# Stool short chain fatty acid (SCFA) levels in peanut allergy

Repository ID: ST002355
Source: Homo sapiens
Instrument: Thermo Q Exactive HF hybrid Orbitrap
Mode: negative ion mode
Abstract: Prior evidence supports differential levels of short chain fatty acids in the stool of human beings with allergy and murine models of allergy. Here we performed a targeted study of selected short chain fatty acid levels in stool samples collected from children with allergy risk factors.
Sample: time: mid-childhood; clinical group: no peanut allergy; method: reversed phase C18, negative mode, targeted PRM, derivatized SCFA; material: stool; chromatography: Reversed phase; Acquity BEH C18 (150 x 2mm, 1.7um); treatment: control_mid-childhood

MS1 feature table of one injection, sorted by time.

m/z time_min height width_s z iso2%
174.9253 4.07 2.3e4 5 - -
332.8465 4.07 2.3e4 4 - -
311.8331 4.07 2.1e4 5 - -
306.8586 4.07 2.1e4 8 - -
325.8436 4.07 2.0e4 4 - -
251.8632 4.07 2.0e4 9 - -
365.8140 4.07 2.0e4 4 - -
379.8203 4.07 2.0e4 6 - -
319.8092 4.07 1.9e4 5 - -
235.8606 4.07 1.7e4 4 - -
388.8413 4.07 1.6e4 3 - -
397.8254 4.07 1.5e4 5 - -
175.8863 4.07 1.5e4 4 - -
333.8946 4.07 1.5e4 14 - -
259.8555 4.07 1.4e4 4 - -
199.9204 4.07 1.4e4 3 - -
233.8556 4.07 1.3e4 2 - -
371.8494 4.07 1.2e4 11 - -
277.9062 4.07 2.6e4 11 - -
312.8582 4.07 2.1e4 7 - -
186.8917 4.07 1.9e4 9 - -
268.8680 4.07 1.8e4 7 - -
281.9138 4.07 1.7e4 4 - -
219.9494 4.07 1.6e4 6 - -
408.8473 4.07 1.4e4 3 - -
286.8408 4.07 1.4e4 2 - -
153.8674 4.08 2.6e4 6 - -
367.9060 4.08 2.5e4 12 - -
266.8724 4.08 2.5e4 7 - -
379.8388 4.08 2.3e4 6 - -
195.9237 4.08 1.9e4 6 - -
387.8335 4.08 1.7e4 7 - -
182.9205 4.08 1.6e4 3 - -
410.8420 4.08 1.5e4 3 - -
369.8106 4.08 1.1e4 4 - -
320.8707 4.09 2.8e4 12 - -
209.9346 4.09 2.7e4 22 - -
339.9079 4.09 2.7e4 51 - -
323.8722 4.09 2.6e4 4 - -
299.8274 4.09 2.3e4 9 - -
211.9137 4.09 2.2e4 8 - -
211.8301 4.09 2.1e4 24 - -
254.8797 4.09 1.9e4 6 - -
346.8669 4.09 1.8e4 8 - -
367.8148 4.09 1.8e4 7 - -
195.9062 4.09 1.7e4 14 - -
357.8570 4.09 1.7e4 16 - -
164.8964 4.09 1.7e4 4 - -
312.8876 4.09 1.5e4 7 - -
200.8893 4.09 1.5e4 9 - -
150.9333 4.09 1.5e4 6 - -
226.8994 4.09 1.4e4 4 - -
207.8770 4.09 1.3e4 3 - -
248.9215 4.09 1.3e4 4 - -
406.8176 4.09 1.3e4 4 - -
264.9090 4.09 2.4e4 8 - -
244.9000 4.09 2.4e4 5 - -
386.8619 4.09 2.3e4 16 - -
265.9103 4.09 2.1e4 16 - -
200.8800 4.09 1.9e4 8 - -
172.8702 4.09 1.7e4 10 - -
155.8645 4.09 1.7e4 7 - -
198.9206 4.09 1.5e4 2 - -
380.8452 4.09 1.4e4 11 - -
334.8603 4.09 1.3e4 10 - -
435.8018 4.09 1.2e4 1 - -
455.8209 4.09 1.2e4 4 - -
188.8556 4.09 1.1e4 3 - -
266.8819 4.10 2.2e4 7 - -
345.8934 4.10 1.9e4 10 - -
423.8492 4.10 1.5e4 2 - -
484.8338 4.10 1.3e4 5 - -
197.9223 4.11 2.7e4 10 - -
184.8963 4.11 2.3e4 10 - -
305.8752 4.11 1.1e4 7 - -
301.8235 4.11 1.3e4 5 - -
355.8547 4.11 1.1e4 2 - -
295.8813 4.12 1.8e4 36 - -
279.9015 4.12 1.4e4 4 - -
353.8564 4.12 1.4e4 6 - -
191.8668 4.12 1.1e4 5 - -
355.8932 4.12 1.1e4 7 - -
320.8639 4.12 2.8e4 10 - -
392.8694 4.12 2.3e4 27 - -
325.8618 4.12 2.2e4 26 - -
458.8613 4.12 2.1e4 10 - -
152.9243 4.12 1.7e4 15 - -
319.8888 4.12 1.7e4 6 - -
314.8539 4.12 1.2e4 3 - -
200.9396 4.12 1.2e4 4 - -
239.1281 4.12 1.1e4 2 - -
244.9597 4.12 1.1e4 2 - -
327.9735 4.12 2.8e4 38 - -
307.8901 4.12 2.7e4 29 - -
398.8861 4.12 2.5e4 13 - -
366.8692 4.12 2.2e4 10 - -
181.9309 4.12 2.0e4 21 - -
411.8931 4.12 1.9e4 29 - -
464.8781 4.12 1.8e4 14 - -
235.9900 4.12 1.8e4 22 - -
204.9362 4.12 1.7e4 9 - -
188.8651 4.12 1.2e4 9 - -
344.8214 4.12 1.1e4 4 - -
424.8178 4.13 2.7e4 19 - -
352.8719 4.13 2.4e4 27 - -
273.9230 4.13 1.6e4 13 - -
334.8693 4.13 1.5e4 9 - -
492.8051 4.13 1.3e4 12 - -
418.8454 4.13 1.3e4 3 - -
181.0156 4.13 1.1e4 2 - -
410.8119 4.13 2.3e4 18 - -
291.8647 4.13 1.9e4 21 - -
430.8617 4.13 1.7e4 18 - -
405.8758 4.13 1.5e4 20 - -
278.8528 4.13 1.4e4 8 - -
269.9058 4.13 1.4e4 26 - -
281.8544 4.13 1.4e4 28 - -
213.8964 4.13 1.4e4 12 - -
240.8582 4.13 1.2e4 4 - -
216.8684 4.13 1.2e4 6 - -
437.8306 4.13 1.1e4 2 - -
359.8617 4.13 1.0e4 1 - -
339.9111 4.14 2.2e4 5 - -
247.8843 4.14 1.4e4 18 - -
189.9202 4.14 1.3e4 5 - -
388.8581 4.14 1.2e4 4 - -
186.1126 4.14 1.2e4 66 - -
185.0810 4.14 1.1e4 3 - -
365.8884 4.14 2.6e4 28 - -
337.8885 4.14 2.2e4 15 - -
299.9904 4.14 2.1e4 4 - -
206.8394 4.14 1.7e4 32 - -
235.8610 4.14 1.6e4 3 - -
305.9173 4.14 1.6e4 43 - -
323.9001 4.14 1.6e4 15 - -
265.9273 4.14 1.3e4 56 - -
167.8356 4.15 2.8e4 36 - -
283.9131 4.15 2.6e4 58 - -
383.8509 4.15 2.3e4 30 - -
291.8742 4.15 2.1e4 34 - -
163.9402 4.15 2.1e4 15 - -
171.0189 4.15 1.9e4 16 - -
369.9052 4.15 1.7e4 43 - -
213.8868 4.15 1.6e4 18 - -
191.9309 4.15 1.4e4 2 - -
377.8570 4.15 1.7e4 38 - -
345.8637 4.15 1.6e4 33 - -
226.8994 4.15 1.5e4 4 - -
387.8758 4.15 8.8e3 2 - -
403.8779 4.16 1.8e4 32 - -
169.9064 4.16 1.3e4 6 - -
399.9193 4.16 1.9e4 33 - -
208.8364 4.16 1.8e4 24 - -
231.8532 4.16 1.7e4 16 - -
242.8870 4.16 1.6e4 36 - -
308.8897 4.16 1.3e4 4 - -
255.8607 4.16 1.1e4 7 - -
243.9257 4.16 9.2e3 2 - -
286.9077 4.16 2.3e4 34 - -
279.9543 4.16 1.7e4 21 - -
239.8962 4.16 1.5e4 27 - -
161.8488 4.16 1.1e4 2 - -
220.9236 4.16 1.0e4 2 - -
237.8969 4.17 2.4e4 2 - -
190.8875 4.17 2.1e4 37 - -
389.8911 4.17 1.5e4 30 - -
359.8521 4.17 1.5e4 21 - -
332.9215 4.17 1.3e4 4 - -
346.8013 4.17 1.1e4 5 - -
239.1282 4.17 9.3e3 4 - -
321.9033 4.17 2.4e4 55 - -
420.8590 4.17 2.1e4 16 - -
426.8065 4.17 1.8e4 15 - -
351.9007 4.18 1.9e4 45 - -
216.8885 4.18 1.2e4 54 - -
360.8573 4.18 9.3e3 2 - -
231.8627 4.18 2.8e4 28 - -
267.8866 4.18 2.1e4 26 - -
299.8407 4.18 1.8e4 18 - -
228.9596 4.18 1.5e4 56 - -
259.9090 4.18 1.3e4 28 - -
445.8540 4.18 1.2e4 2 - -
355.8548 4.18 1.2e4 6 - -
212.8861 4.18 1.2e4 4 - -
250.9643 4.18 1.1e4 1 - -
288.9530 4.18 1.0e4 2 - -
359.8616 4.19 1.1e4 4 - -
365.8486 4.19 1.2e4 2 - -
429.8591 4.20 2.6e4 43 - -
433.8362 4.20 1.2e4 37 - -
181.0156 4.20 1.1e4 4 - -
223.9015 4.20 2.4e4 10 - -
363.8692 4.20 2.1e4 46 - -
369.8604 4.20 1.6e4 33 - -
249.9183 4.20 1.3e4 51 - -
180.9290 4.20 1.2e4 7 - -
214.1441 4.20 1.1e4 12 - -
207.0503 4.20 8.9e3 4 - -
237.8969 4.20 2.2e4 3 - -
194.9361 4.20 1.9e4 35 - -
